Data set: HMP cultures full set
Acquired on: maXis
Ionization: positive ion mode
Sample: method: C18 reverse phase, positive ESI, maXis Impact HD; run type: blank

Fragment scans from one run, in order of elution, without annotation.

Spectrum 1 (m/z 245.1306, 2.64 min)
m/z 98.0562 (I=18), 99.0687 (I=7), 116.0033 (I=9), 120.0800 (I=15), 127.0899 (I=14), 154.0732 (I=11), 163.0280 (I=8), 174.0092 (I=11), 183.1760 (I=13), 184.9872 (I=5), 185.1282 (I=10), 187.0303 (I=9), 189.1124 (I=12), 218.0508 (I=9), 224.0873 (I=10), 226.0977 (I=11), 227.1219 (I=10), 245.1294 (I=100)

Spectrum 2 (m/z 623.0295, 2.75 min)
m/z 204.9718 (I=22), 241.9424 (I=22), 243.9442 (I=57), 245.9394 (I=49), 247.9342 (I=42), 274.9389 (I=24), 287.9496 (I=25), 289.9489 (I=23), 309.9501 (I=23), 331.9505 (I=23), 351.9601 (I=33), 393.9755 (I=30), 413.9788 (I=51), 415.9708 (I=24), 475.9936 (I=30), 477.9858 (I=23), 540.0040 (I=100), 623.0326 (I=85)

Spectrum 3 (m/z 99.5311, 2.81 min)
m/z 90.9467 (I=32), 96.0098 (I=68), 97.0295 (I=100)

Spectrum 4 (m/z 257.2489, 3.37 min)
m/z 83.0162 (I=12), 89.0599 (I=17), 95.0825 (I=8), 98.9727 (I=9), 99.1156 (I=17), 103.0879 (I=10), 112.0849 (I=8), 125.0975 (I=10), 135.1236 (I=8), 158.9735 (I=10), 167.1450 (I=7), 169.0442 (I=9), 176.9298 (I=11), 182.0882 (I=13), 196.1410 (I=8), 197.1319 (I=16), 215.0289 (I=8), 257.2469 (I=100)

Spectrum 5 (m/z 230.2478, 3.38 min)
m/z 84.0834 (I=3), 85.0984 (I=4), 95.0870 (I=4), 128.0657 (I=3), 181.0961 (I=10), 189.0121 (I=4), 191.0235 (I=3), 201.0096 (I=2), 212.2402 (I=7), 213.2417 (I=3), 222.9221 (I=5), 230.2492 (I=100)

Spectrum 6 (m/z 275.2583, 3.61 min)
m/z 106.0201 (I=72), 166.9108 (I=81), 175.0849 (I=78), 184.0011 (I=53), 184.0303 (I=81), 229.0217 (I=33), 230.0439 (I=58), 233.1532 (I=83), 235.9536 (I=31), 236.0271 (I=69), 248.9582 (I=50), 257.2444 (I=100)

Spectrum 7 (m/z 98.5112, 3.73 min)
m/z 87.9705 (I=18), 88.0207 (I=24), 88.1169 (I=9), 89.0243 (I=9), 95.9026 (I=7), 96.0088 (I=100), 96.0943 (I=5), 96.1089 (I=5), 96.9858 (I=12), 97.0021 (I=15)

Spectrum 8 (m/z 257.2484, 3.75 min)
m/z 85.1029 (I=14), 89.0572 (I=26), 93.0683 (I=13), 97.1010 (I=8), 105.0241 (I=11), 116.9865 (I=10), 125.0937 (I=16), 132.0007 (I=11), 133.0884 (I=14), 135.1179 (I=11), 151.0941 (I=12), 157.0555 (I=9), 167.1439 (I=11), 197.1309 (I=12), 234.0261 (I=11), 237.0438 (I=9), 244.0013 (I=12), 257.2495 (I=100)

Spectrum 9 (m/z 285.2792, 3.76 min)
m/z 83.0504 (I=16), 85.0978 (I=21), 91.0237 (I=13), 97.0963 (I=12), 101.0573 (I=18), 103.0739 (I=25), 114.9512 (I=14), 135.1158 (I=17), 136.0086 (I=12), 163.1502 (I=14), 167.1420 (I=20), 192.1114 (I=12), 197.0835 (I=16), 203.0207 (I=13), 233.2161 (I=17), 241.1405 (I=16), 245.1389 (I=15), 285.2812 (I=100)

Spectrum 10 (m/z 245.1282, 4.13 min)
m/z 99.0633 (I=14), 120.0793 (I=14), 121.0842 (I=32), 127.0420 (I=13), 139.0666 (I=11), 148.9006 (I=10), 154.0698 (I=20), 156.0401 (I=13), 160.0075 (I=15), 180.9644 (I=9), 203.0215 (I=12), 207.1448 (I=15), 209.0954 (I=12), 212.0264 (I=12), 217.1348 (I=10), 220.9877 (I=13), 227.0176 (I=8), 245.1307 (I=100)

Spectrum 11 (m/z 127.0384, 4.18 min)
m/z 81.0319 (I=8), 84.9591 (I=4), 85.0774 (I=7), 102.0255 (I=7), 102.9692 (I=4), 105.9773 (I=4), 108.0354 (I=8), 109.0094 (I=6), 109.0299 (I=20), 116.0352 (I=5), 117.9359 (I=6), 120.9809 (I=7), 120.9934 (I=8), 127.0370 (I=100)

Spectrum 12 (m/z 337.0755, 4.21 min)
m/z 125.0220 (I=11), 141.9895 (I=10), 201.0939 (I=8), 213.0553 (I=6), 224.9514 (I=8), 227.0593 (I=9), 254.9132 (I=9), 255.1085 (I=7), 281.0705 (I=9), 287.0100 (I=7), 289.1091 (I=7), 295.9571 (I=9), 313.1121 (I=8), 315.0912 (I=7), 318.9329 (I=9), 321.0922 (I=11), 332.1512 (I=11), 337.0733 (I=100)

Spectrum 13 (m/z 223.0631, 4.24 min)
m/z 83.0550 (I=58), 86.0961 (I=66), 95.0857 (I=47), 131.9699 (I=39), 141.9730 (I=100), 145.0461 (I=66), 148.0030 (I=87), 158.9982 (I=92), 159.9706 (I=45), 161.1348 (I=47), 176.0606 (I=50), 180.0538 (I=37), 191.0191 (I=61), 194.1187 (I=55), 196.9766 (I=50), 200.9954 (I=68), 209.0106 (I=66), 217.9774 (I=58)

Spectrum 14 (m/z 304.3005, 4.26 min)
m/z 83.0869 (I=2), 85.1045 (I=2), 91.0537 (I=19), 132.9873 (I=3), 149.0155 (I=2), 151.0394 (I=3), 192.9753 (I=3), 197.1170 (I=2), 201.9601 (I=3), 211.0119 (I=2), 212.2319 (I=10), 247.0474 (I=3), 258.0138 (I=3), 278.0819 (I=3), 285.0740 (I=2), 301.9389 (I=2), 302.3267 (I=3), 304.3023 (I=100)

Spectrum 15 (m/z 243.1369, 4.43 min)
m/z 110.1001 (I=6), 120.0800 (I=23), 149.9732 (I=6), 154.0789 (I=7), 164.1106 (I=6), 176.0929 (I=8), 186.0503 (I=8), 202.0070 (I=3), 205.0708 (I=6), 214.0126 (I=5), 219.1377 (I=5), 221.0463 (I=4), 224.0564 (I=6), 243.1337 (I=100)

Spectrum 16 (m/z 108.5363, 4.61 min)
m/z 86.0055 (I=15), 87.0034 (I=100), 88.0070 (I=19), 90.9076 (I=16), 96.0095 (I=79), 97.0262 (I=12), 99.0128 (I=13), 99.9509 (I=8)

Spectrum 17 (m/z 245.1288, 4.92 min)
m/z 98.0594 (I=23), 103.0498 (I=34), 106.0885 (I=39), 109.0266 (I=46), 116.0025 (I=41), 120.0793 (I=100), 124.0838 (I=39), 146.9748 (I=52), 154.0752 (I=28), 176.0114 (I=34), 192.9817 (I=41), 197.1301 (I=33), 203.1728 (I=28), 207.0193 (I=36), 216.7916 (I=41), 217.1340 (I=70), 226.2098 (I=34), 237.0285 (I=21)

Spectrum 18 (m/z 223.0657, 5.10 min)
m/z 129.9475 (I=11), 137.0598 (I=15), 149.0470 (I=10), 149.9412 (I=13), 151.1403 (I=16), 151.9315 (I=12), 176.0539 (I=14), 177.9572 (I=11), 179.0944 (I=23), 182.9448 (I=15), 185.2175 (I=13), 187.8304 (I=19), 193.0015 (I=16), 197.9747 (I=13), 200.9742 (I=16), 205.0389 (I=14), 209.0115 (I=60), 223.0659 (I=100)

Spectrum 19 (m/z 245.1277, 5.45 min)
m/z 86.0619 (I=12), 97.0744 (I=7), 98.0575 (I=8), 103.0747 (I=9), 120.0792 (I=36), 154.0745 (I=14), 155.0725 (I=8), 181.1033 (I=13), 186.0149 (I=11), 187.9703 (I=12), 194.1189 (I=8), 205.2538 (I=11), 207.0560 (I=6), 212.1522 (I=11), 219.1456 (I=18), 221.1530 (I=13), 233.0433 (I=10), 245.1314 (I=100)

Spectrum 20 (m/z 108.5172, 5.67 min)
m/z 86.0052 (I=10), 88.0350 (I=36), 90.0415 (I=10), 95.0114 (I=65), 96.0097 (I=100), 98.0142 (I=30), 99.9472 (I=24), 105.0154 (I=22), 106.0112 (I=19)

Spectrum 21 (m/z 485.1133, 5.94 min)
m/z 167.0631 (I=1), 209.0160 (I=2), 223.0637 (I=1), 225.0190 (I=1), 225.0386 (I=2), 225.2730 (I=1), 227.0366 (I=1), 267.8860 (I=1), 285.0253 (I=1), 298.9963 (I=1), 299.0809 (I=2), 301.0533 (I=2), 304.0665 (I=1), 334.6735 (I=2), 356.0695 (I=1), 407.1916 (I=1), 426.1201 (I=2), 485.1116 (I=100)

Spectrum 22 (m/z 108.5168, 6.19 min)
m/z 86.0068 (I=47), 87.0034 (I=100), 96.0101 (I=100), 104.0165 (I=23), 106.0101 (I=9)

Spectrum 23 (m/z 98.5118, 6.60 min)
m/z 87.0031 (I=29), 88.0242 (I=22), 96.0010 (I=12), 97.0098 (I=100)

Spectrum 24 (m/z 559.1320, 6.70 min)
m/z 223.0596 (I=3), 224.0605 (I=2), 225.0376 (I=3), 225.0611 (I=5), 226.0586 (I=1), 227.0398 (I=3), 286.0112 (I=1), 297.0832 (I=1), 299.0625 (I=5), 300.0602 (I=3), 301.0574 (I=3), 355.0759 (I=4), 356.0706 (I=2), 357.0732 (I=6), 359.0310 (I=2), 372.1138 (I=2), 373.0992 (I=4), 559.1317 (I=100)

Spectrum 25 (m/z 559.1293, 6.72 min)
m/z 90.9810 (I=5), 164.9188 (I=4), 182.9988 (I=4), 208.9999 (I=6), 225.0535 (I=10), 226.0455 (I=6), 266.8735 (I=4), 299.0849 (I=5), 300.0665 (I=4), 301.0589 (I=5), 305.0364 (I=5), 356.0697 (I=5), 357.0674 (I=4), 373.1008 (I=4), 374.1004 (I=7), 375.0848 (I=7), 495.1200 (I=4), 559.1313 (I=100)

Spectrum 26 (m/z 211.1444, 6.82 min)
m/z 86.0958 (I=24), 98.0613 (I=8), 114.0901 (I=4), 118.9417 (I=3), 153.0627 (I=4), 154.0822 (I=5), 155.0508 (I=5), 155.1588 (I=7), 167.0298 (I=4), 168.0743 (I=2), 169.0443 (I=2), 175.9657 (I=3), 183.1425 (I=7), 192.1216 (I=2), 211.1466 (I=100)

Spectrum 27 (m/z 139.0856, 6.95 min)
m/z 80.9428 (I=7), 96.0665 (I=3), 98.0629 (I=6), 109.0747 (I=5), 116.9709 (I=8), 119.0097 (I=7), 121.0772 (I=25), 139.0846 (I=100)

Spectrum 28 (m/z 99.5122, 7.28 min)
m/z 87.0014 (I=22), 88.0040 (I=39), 88.0283 (I=35), 95.9939 (I=20), 97.0083 (I=100), 98.0061 (I=56)

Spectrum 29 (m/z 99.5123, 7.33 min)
m/z 87.0021 (I=24), 88.0210 (I=11), 90.9396 (I=10), 97.0087 (I=100), 98.0105 (I=9)

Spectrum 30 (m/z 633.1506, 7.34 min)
m/z 223.0623 (I=7), 224.0641 (I=2), 225.0455 (I=5), 226.0464 (I=3), 227.0389 (I=2), 285.0156 (I=2), 298.0823 (I=2), 301.0602 (I=3), 356.0684 (I=2), 357.0673 (I=5), 360.0220 (I=2), 361.0237 (I=2), 371.1090 (I=3), 372.1021 (I=3), 373.0992 (I=5), 374.1021 (I=3), 431.0866 (I=3), 633.1486 (I=100)

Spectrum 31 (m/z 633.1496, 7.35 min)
m/z 223.0644 (I=7), 224.0638 (I=2), 225.0435 (I=5), 226.0449 (I=3), 227.0394 (I=3), 287.0090 (I=3), 299.0640 (I=5), 301.0601 (I=2), 355.0654 (I=3), 356.0704 (I=3), 357.0712 (I=7), 358.0704 (I=3), 361.0295 (I=2), 371.1021 (I=3), 372.1017 (I=5), 373.1009 (I=5), 374.0973 (I=4), 633.1504 (I=100)

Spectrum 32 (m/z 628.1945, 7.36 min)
m/z 167.0546 (I=14), 223.0634 (I=70), 225.0429 (I=68), 226.0440 (I=18), 267.0008 (I=21), 285.0105 (I=39), 286.0106 (I=15), 297.0817 (I=20), 299.0642 (I=55), 300.0624 (I=22), 355.0695 (I=58), 356.0697 (I=23), 357.0695 (I=15), 371.1021 (I=100), 372.1033 (I=33), 373.1007 (I=23), 429.0912 (I=17), 445.1208 (I=16)

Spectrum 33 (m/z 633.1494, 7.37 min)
m/z 91.0574 (I=3), 223.0625 (I=9), 224.0670 (I=2), 225.0543 (I=4), 226.0451 (I=3), 227.0378 (I=2), 299.0590 (I=3), 300.0836 (I=2), 301.0487 (I=2), 355.0699 (I=5), 356.0702 (I=3), 357.0653 (I=3), 358.0695 (I=2), 371.1017 (I=3), 372.1016 (I=2), 373.0977 (I=7), 374.0973 (I=5), 633.1505 (I=100)

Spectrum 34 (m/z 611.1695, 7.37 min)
m/z 91.0561 (I=28), 223.0638 (I=83), 225.0442 (I=89), 227.0423 (I=21), 267.0051 (I=39), 283.0346 (I=29), 285.0175 (I=29), 297.0773 (I=28), 299.0631 (I=34), 355.0746 (I=100), 356.0792 (I=23), 359.0274 (I=31), 371.0970 (I=31), 372.1007 (I=34), 374.0865 (I=19), 429.0888 (I=24), 430.0803 (I=24), 445.1188 (I=19)

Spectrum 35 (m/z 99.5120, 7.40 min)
m/z 74.9377 (I=22), 77.9993 (I=29), 78.9911 (I=29), 87.0047 (I=28), 88.0044 (I=58), 96.0080 (I=76), 97.0100 (I=100), 97.0321 (I=56), 98.0044 (I=84)

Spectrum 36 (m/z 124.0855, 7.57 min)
m/z 79.0605 (I=9), 83.0577 (I=6), 107.0568 (I=7), 108.0691 (I=5), 115.9668 (I=12), 124.0866 (I=100)

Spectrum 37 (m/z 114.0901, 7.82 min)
m/z 91.0006 (I=5), 95.9953 (I=6), 97.0663 (I=4), 99.0051 (I=6), 108.0142 (I=13), 111.0158 (I=4), 114.0912 (I=100)

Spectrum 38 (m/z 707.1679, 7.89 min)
m/z 167.0574 (I=5), 223.0662 (I=4), 224.0670 (I=3), 225.0515 (I=9), 227.0406 (I=5), 283.0461 (I=3), 299.0826 (I=5), 300.0638 (I=4), 355.0691 (I=6), 357.0723 (I=5), 371.0981 (I=9), 372.1048 (I=5), 373.0994 (I=8), 374.1000 (I=5), 430.0955 (I=3), 431.0923 (I=7), 447.1223 (I=6), 707.1691 (I=100)

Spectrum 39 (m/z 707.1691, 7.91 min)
m/z 223.0641 (I=4), 225.0431 (I=5), 225.0592 (I=4), 226.0413 (I=3), 283.0334 (I=2), 299.0629 (I=6), 300.0588 (I=3), 301.0604 (I=4), 355.0704 (I=3), 356.0664 (I=4), 357.0822 (I=4), 371.1004 (I=5), 372.1002 (I=6), 373.0986 (I=6), 431.0903 (I=5), 446.1207 (I=3), 447.1191 (I=3), 707.1685 (I=100)

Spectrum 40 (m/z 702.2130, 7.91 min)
m/z 91.0557 (I=15), 167.0561 (I=14), 223.0638 (I=44), 225.0430 (I=60), 226.0433 (I=20), 267.0036 (I=24), 285.0101 (I=49), 286.0107 (I=22), 297.0814 (I=26), 299.0606 (I=69), 300.0623 (I=20), 355.0707 (I=49), 359.0326 (I=26), 371.1018 (I=100), 372.1015 (I=36), 429.0879 (I=50), 445.1192 (I=45), 446.1215 (I=14)

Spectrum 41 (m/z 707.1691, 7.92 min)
m/z 223.0641 (I=4), 225.0420 (I=4), 299.0707 (I=6), 300.0617 (I=4), 301.0571 (I=4), 355.0683 (I=8), 356.0733 (I=4), 357.0696 (I=5), 361.0280 (I=3), 371.1024 (I=7), 372.1039 (I=3), 373.0997 (I=12), 429.0940 (I=3), 430.0815 (I=3), 431.0857 (I=4), 445.1206 (I=3), 447.1118 (I=3), 707.1675 (I=100)

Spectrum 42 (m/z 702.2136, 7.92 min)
m/z 223.0618 (I=62), 224.0615 (I=15), 225.0423 (I=100), 226.0467 (I=23), 268.9795 (I=18), 281.0502 (I=17), 283.0303 (I=16), 285.0092 (I=61), 297.0804 (I=23), 299.0628 (I=78), 355.0640 (I=49), 356.0727 (I=21), 359.0339 (I=31), 371.0987 (I=72), 372.1034 (I=20), 373.0975 (I=27), 429.0860 (I=41), 430.0900 (I=17)

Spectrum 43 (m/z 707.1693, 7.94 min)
m/z 162.9107 (I=6), 224.0630 (I=6), 225.0444 (I=5), 227.0334 (I=7), 284.8103 (I=6), 285.0102 (I=5), 301.0568 (I=8), 355.0716 (I=5), 356.0882 (I=4), 357.0623 (I=5), 360.0140 (I=4), 361.0231 (I=4), 372.1071 (I=6), 373.0970 (I=5), 431.0639 (I=7), 447.1135 (I=10), 581.0524 (I=4), 707.1719 (I=100)

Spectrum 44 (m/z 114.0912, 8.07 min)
m/z 89.9992 (I=8), 90.9535 (I=7), 97.0595 (I=6), 99.0070 (I=8), 100.0071 (I=8), 102.9536 (I=5), 108.0094 (I=26), 114.0895 (I=100)

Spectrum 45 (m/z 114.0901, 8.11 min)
m/z 86.0308 (I=4), 97.0631 (I=4), 99.0050 (I=11), 114.0906 (I=100)

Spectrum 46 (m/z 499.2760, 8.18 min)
m/z 80.9451 (I=5), 81.0683 (I=6), 90.9762 (I=14), 164.9305 (I=7), 166.0623 (I=6), 251.8819 (I=5), 284.7780 (I=5), 284.8188 (I=8), 304.8144 (I=6), 325.0643 (I=5), 351.0463 (I=5), 355.0391 (I=7), 359.2597 (I=6), 371.1198 (I=5), 454.8162 (I=5), 456.3253 (I=4), 460.9894 (I=4), 499.2784 (I=100)

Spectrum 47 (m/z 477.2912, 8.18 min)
m/z 91.0556 (I=28), 137.0124 (I=14), 139.1082 (I=10), 144.9563 (I=10), 153.0664 (I=11), 171.9960 (I=10), 177.0100 (I=21), 253.0428 (I=70), 271.0444 (I=21), 309.1061 (I=50), 310.1428 (I=12), 365.1688 (I=100), 366.1709 (I=25), 367.1793 (I=20), 376.8920 (I=10), 383.1747 (I=15), 391.3407 (I=10), 421.2379 (I=18)

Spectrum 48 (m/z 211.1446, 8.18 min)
m/z 86.0951 (I=21), 98.0582 (I=9), 112.0263 (I=3), 138.1326 (I=3), 139.0887 (I=3), 154.0659 (I=6), 155.1608 (I=5), 169.0786 (I=4), 183.1477 (I=8), 184.1536 (I=3), 187.0286 (I=3), 196.1004 (I=2), 211.1462 (I=100)

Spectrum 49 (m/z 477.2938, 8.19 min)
m/z 138.9100 (I=15), 147.1127 (I=36), 148.1182 (I=14), 177.0125 (I=13), 181.9808 (I=13), 209.8738 (I=12), 225.0419 (I=18), 253.0448 (I=100), 271.0524 (I=15), 309.1116 (I=40), 310.1061 (I=20), 365.1642 (I=90), 366.1682 (I=15), 368.7770 (I=12), 393.3116 (I=13), 405.4281 (I=15), 406.1905 (I=19), 421.2372 (I=15)

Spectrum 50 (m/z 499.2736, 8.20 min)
m/z 80.9470 (I=8), 135.0932 (I=6), 153.0031 (I=8), 163.9018 (I=9), 226.8389 (I=7), 233.1287 (I=22), 234.1263 (I=7), 235.1904 (I=7), 262.7784 (I=7), 284.1684 (I=8), 285.8143 (I=10), 299.0695 (I=8), 355.0286 (I=9), 361.1594 (I=6), 365.8004 (I=8), 411.7521 (I=11), 455.3043 (I=13), 499.2743 (I=100)

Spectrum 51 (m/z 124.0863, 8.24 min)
m/z 83.0619 (I=8), 124.0871 (I=100)

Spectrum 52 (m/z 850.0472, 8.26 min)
m/z 151.9451 (I=9), 153.0020 (I=12), 169.9874 (I=7), 180.9731 (I=9), 227.9270 (I=7), 244.8434 (I=8), 246.9183 (I=9), 267.1160 (I=9), 270.1139 (I=7), 337.9609 (I=8), 463.7515 (I=7), 563.9548 (I=8), 693.9913 (I=11), 808.0056 (I=100), 808.0648 (I=11), 809.0078 (I=7), 810.0044 (I=10), 847.6233 (I=8)

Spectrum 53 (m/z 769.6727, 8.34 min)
m/z 164.9918 (I=6), 194.9949 (I=21), 197.0119 (I=26), 197.1369 (I=6), 198.9877 (I=31), 199.9918 (I=11), 200.9859 (I=10), 211.9899 (I=8), 213.0076 (I=49), 214.9857 (I=33), 219.0343 (I=7), 229.0044 (I=38), 231.0109 (I=7), 232.9963 (I=9), 247.0108 (I=15), 249.0091 (I=8), 281.1052 (I=6), 769.6770 (I=100)

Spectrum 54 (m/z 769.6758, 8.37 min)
m/z 164.9857 (I=14), 178.9998 (I=12), 180.9859 (I=17), 194.9962 (I=39), 197.0124 (I=100), 198.9919 (I=42), 210.9918 (I=26), 213.0105 (I=72), 214.0136 (I=14), 214.9886 (I=72), 215.0222 (I=16), 216.9990 (I=13), 228.9996 (I=42), 230.0472 (I=12), 231.0148 (I=23), 232.9962 (I=29), 247.0089 (I=30), 769.6757 (I=100)

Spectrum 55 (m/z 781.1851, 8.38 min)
m/z 167.0571 (I=6), 223.0644 (I=13), 225.0417 (I=4), 225.0586 (I=5), 285.0114 (I=5), 299.0618 (I=11), 300.0620 (I=7), 355.0671 (I=7), 356.0669 (I=5), 357.0572 (I=7), 361.0305 (I=6), 371.0975 (I=7), 372.0957 (I=8), 373.0966 (I=10), 374.0909 (I=5), 445.1217 (I=8), 447.1227 (I=5), 781.1885 (I=100)

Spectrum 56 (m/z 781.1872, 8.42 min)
m/z 167.0555 (I=7), 223.0590 (I=9), 225.0494 (I=19), 297.0790 (I=12), 298.0829 (I=8), 300.0671 (I=6), 301.0620 (I=6), 355.0786 (I=7), 356.0802 (I=7), 357.0686 (I=10), 360.0277 (I=6), 371.1020 (I=15), 372.1033 (I=11), 373.1026 (I=26), 429.0975 (I=5), 430.0829 (I=8), 446.1245 (I=9), 781.1925 (I=100)

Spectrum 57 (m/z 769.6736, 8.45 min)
m/z 179.0026 (I=12), 180.9803 (I=21), 194.9950 (I=16), 197.0108 (I=68), 198.0117 (I=15), 198.9894 (I=28), 200.0125 (I=9), 212.9828 (I=13), 213.0060 (I=54), 214.0016 (I=9), 214.9866 (I=41), 217.0014 (I=7), 229.0037 (I=51), 229.9960 (I=10), 231.0137 (I=10), 232.9925 (I=11), 247.0130 (I=16), 769.6724 (I=100)

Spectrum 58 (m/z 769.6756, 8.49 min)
m/z 179.0016 (I=25), 180.9781 (I=10), 181.9797 (I=9), 182.9948 (I=8), 194.9996 (I=21), 195.9948 (I=10), 196.9768 (I=13), 197.0119 (I=44), 198.9945 (I=19), 210.9899 (I=27), 213.0070 (I=57), 214.9868 (I=17), 228.9992 (I=41), 231.0008 (I=13), 232.9971 (I=10), 247.0136 (I=22), 248.0133 (I=17), 769.6742 (I=100)

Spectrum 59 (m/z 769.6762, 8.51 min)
m/z 164.9849 (I=10), 178.9978 (I=8), 180.9813 (I=9), 194.9943 (I=19), 197.0114 (I=46), 197.9727 (I=7), 198.0140 (I=9), 198.9906 (I=29), 210.9897 (I=8), 213.0081 (I=39), 214.0116 (I=10), 214.9862 (I=21), 216.9896 (I=6), 229.0025 (I=43), 231.0045 (I=8), 232.9891 (I=8), 247.0101 (I=25), 769.6768 (I=100)

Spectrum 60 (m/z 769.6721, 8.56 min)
m/z 170.0383 (I=8), 178.9952 (I=12), 181.9803 (I=9), 182.9978 (I=14), 194.9948 (I=37), 196.9734 (I=22), 197.0108 (I=42), 197.9960 (I=10), 198.9909 (I=11), 199.0133 (I=11), 210.9892 (I=8), 213.0080 (I=52), 214.9900 (I=33), 217.0021 (I=8), 229.0010 (I=49), 231.0165 (I=10), 247.0112 (I=25), 769.6717 (I=100)

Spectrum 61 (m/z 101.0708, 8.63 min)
m/z 98.5081 (I=8), 101.0701 (I=100)

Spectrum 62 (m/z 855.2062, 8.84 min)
m/z 167.0563 (I=8), 223.0644 (I=12), 225.0430 (I=15), 285.0109 (I=14), 286.0104 (I=8), 297.0819 (I=10), 299.0612 (I=20), 300.0649 (I=10), 301.0640 (I=7), 355.0724 (I=19), 356.0652 (I=14), 357.0692 (I=11), 359.0271 (I=8), 371.1038 (I=24), 372.1023 (I=19), 373.1002 (I=18), 446.1234 (I=9), 855.2076 (I=100)

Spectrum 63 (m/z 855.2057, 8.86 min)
m/z 223.0648 (I=14), 225.0453 (I=13), 285.0123 (I=11), 297.0807 (I=10), 299.0627 (I=19), 300.0621 (I=15), 301.0576 (I=10), 355.0696 (I=29), 356.0698 (I=18), 357.0709 (I=12), 371.1019 (I=30), 372.1025 (I=30), 373.0979 (I=35), 429.0898 (I=8), 445.1198 (I=9), 446.1195 (I=10), 447.1183 (I=10), 855.2062 (I=100)

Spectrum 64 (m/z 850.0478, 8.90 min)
m/z 225.0439 (I=9), 245.9373 (I=18), 246.9211 (I=10), 266.9986 (I=14), 286.0119 (I=7), 429.0960 (I=8), 523.9614 (I=10), 563.9630 (I=11), 583.9874 (I=13), 675.9370 (I=13), 675.9730 (I=19), 693.9849 (I=7), 807.9326 (I=8), 808.0024 (I=100), 808.0638 (I=10), 809.0101 (I=32), 809.9866 (I=9), 850.0529 (I=12)

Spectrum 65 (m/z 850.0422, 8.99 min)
m/z 149.9537 (I=10), 183.9388 (I=11), 245.9332 (I=16), 246.0172 (I=11), 246.9301 (I=15), 285.0126 (I=11), 357.0889 (I=11), 431.9665 (I=10), 445.0336 (I=10), 487.2231 (I=10), 563.9679 (I=12), 675.9885 (I=11), 693.9786 (I=11), 791.0269 (I=11), 807.9167 (I=12), 808.0048 (I=100), 808.1000 (I=17), 809.0070 (I=25)

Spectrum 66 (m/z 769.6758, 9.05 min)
m/z 178.9992 (I=5), 180.9810 (I=7), 194.9940 (I=9), 196.9774 (I=7), 197.0136 (I=25), 198.0123 (I=5), 198.9933 (I=16), 199.9905 (I=5), 210.9927 (I=6), 213.0041 (I=21), 214.0060 (I=5), 214.9857 (I=12), 217.0025 (I=8), 229.0006 (I=21), 230.0028 (I=4), 232.9963 (I=10), 247.0135 (I=9), 769.6744 (I=100)

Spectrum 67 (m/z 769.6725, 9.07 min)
m/z 164.9869 (I=5), 179.0009 (I=13), 180.0006 (I=7), 180.9840 (I=7), 194.9954 (I=14), 196.9723 (I=6), 197.0112 (I=26), 198.9920 (I=18), 210.9912 (I=12), 213.0068 (I=20), 214.9865 (I=13), 229.0014 (I=19), 230.0060 (I=11), 231.0043 (I=6), 233.9959 (I=6), 247.0142 (I=16), 267.0888 (I=5), 769.6742 (I=100)

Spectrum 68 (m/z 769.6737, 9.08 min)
m/z 179.0051 (I=7), 180.9826 (I=5), 194.9982 (I=9), 196.9783 (I=4), 197.0136 (I=26), 198.0101 (I=4), 198.9977 (I=10), 210.9907 (I=6), 213.0061 (I=18), 214.0065 (I=5), 214.9872 (I=16), 229.0023 (I=17), 229.9980 (I=4), 231.0181 (I=7), 232.9963 (I=10), 247.0117 (I=10), 248.0120 (I=4), 769.6754 (I=100)

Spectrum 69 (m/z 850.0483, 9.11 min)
m/z 175.9917 (I=8), 183.9503 (I=10), 226.9472 (I=7), 246.2410 (I=10), 246.9182 (I=27), 247.9306 (I=10), 248.8980 (I=7), 277.9412 (I=8), 299.0643 (I=8), 371.1015 (I=8), 431.9482 (I=13), 441.0977 (I=8), 452.9501 (I=10), 543.9656 (I=9), 655.9669 (I=8), 675.9948 (I=22), 808.0060 (I=100), 808.9986 (I=19)

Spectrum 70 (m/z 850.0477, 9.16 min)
m/z 164.1220 (I=8), 185.9477 (I=9), 196.9847 (I=7), 245.9384 (I=8), 254.9758 (I=7), 287.9379 (I=7), 299.9297 (I=16), 337.9549 (I=7), 356.0801 (I=10), 563.9659 (I=8), 675.9850 (I=9), 676.9832 (I=8), 711.8386 (I=8), 808.0017 (I=100), 809.0032 (I=13), 809.0452 (I=10), 846.5910 (I=8), 850.0453 (I=10)

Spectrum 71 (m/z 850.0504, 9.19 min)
m/z 153.9793 (I=6), 180.9647 (I=8), 185.9536 (I=8), 192.9089 (I=7), 243.9438 (I=9), 245.9371 (I=17), 248.9204 (I=15), 261.9480 (I=7), 263.9591 (I=7), 299.9304 (I=6), 368.9757 (I=6), 563.9711 (I=9), 675.9821 (I=14), 693.9836 (I=18), 695.1129 (I=6), 808.0007 (I=100), 808.9979 (I=22), 850.0546 (I=15)

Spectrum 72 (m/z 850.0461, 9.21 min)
m/z 125.9796 (I=4), 149.9512 (I=4), 182.9625 (I=4), 228.9140 (I=5), 243.9411 (I=10), 245.9521 (I=5), 247.9265 (I=5), 290.9713 (I=4), 347.9951 (I=5), 371.0959 (I=4), 431.9312 (I=7), 635.9648 (I=5), 675.9887 (I=10), 693.9993 (I=6), 807.9299 (I=8), 807.9974 (I=100), 809.0100 (I=20), 850.0472 (I=5)

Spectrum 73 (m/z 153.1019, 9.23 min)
m/z 110.0597 (I=14), 123.0890 (I=10), 135.0925 (I=30), 136.0924 (I=15), 137.0040 (I=8), 138.0832 (I=13), 141.0652 (I=9), 153.1042 (I=100)

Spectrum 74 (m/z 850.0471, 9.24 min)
m/z 149.9529 (I=12), 175.9904 (I=7), 185.9487 (I=8), 210.9916 (I=9), 211.1488 (I=9), 232.9193 (I=16), 246.9246 (I=10), 317.9345 (I=7), 340.9227 (I=8), 411.9404 (I=9), 471.9773 (I=8), 563.9680 (I=12), 675.9901 (I=24), 705.5300 (I=8), 808.0057 (I=100), 808.9764 (I=15), 809.0274 (I=11), 850.0422 (I=15)
